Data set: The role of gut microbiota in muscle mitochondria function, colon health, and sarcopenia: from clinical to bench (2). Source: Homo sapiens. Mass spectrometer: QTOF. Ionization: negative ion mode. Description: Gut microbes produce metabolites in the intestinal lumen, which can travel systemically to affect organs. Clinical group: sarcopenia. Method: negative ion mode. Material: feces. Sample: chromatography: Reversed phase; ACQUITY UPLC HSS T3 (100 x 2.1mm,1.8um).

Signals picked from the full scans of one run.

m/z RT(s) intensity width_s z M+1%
201.025 528 6.4e2 43 - -
467.245 528 7.3e2 7 - -
239.067 529 1.6e3 4 - -
537.322 529 1.1e3 7 1 38
245.895 529 9.6e2 41 - -
551.302 529 8.0e2 13 - -
258.215 529 2.6e2 6 - -
197.906 529 7.7e2 40 - -
212.910 530 3.2e2 5 - -
257.211 530 1.4e3 31 - -
101.925 530 3.7e2 24 - -
218.876 531 4.1e2 19 - -
379.247 532 1.5e3 3 1 23
313.237 532 6.2e2 4 - -
101.002 532 4.9e2 57 - -
82.954 532 4.1e2 23 - -
257.819 532 4.0e2 16 - -
525.166 533 1.1e3 4 - -
255.821 533 3.3e2 15 - -
495.278 533 4.0e2 6 - -
770.861 533 3.2e2 28 - -
211.946 534 3.5e2 13 - -
255.196 534 4.5e2 51 - -
143.991 535 3.7e2 8 - -
119.947 535 3.4e2 5 - -
204.970 535 2.9e2 6 - -
197.190 536 4.0e2 2 - -
361.200 536 5.8e2 2 - -
983.989 537 3.5e2 13 - -
556.345 538 4.2e2 13 - -
563.269 538 2.3e2 3 - -
241.181 538 1.1e3 6 - -
578.216 538 4.2e2 4 - -
212.911 539 3.1e2 6 - -
281.247 539 4.2e2 5 - -
509.338 541 1.2e3 4 1 38
436.282 542 7.9e2 4 - -
373.201 543 7.5e2 4 - -
204.970 543 2.8e2 2 - -
257.819 543 2.5e2 3 - -
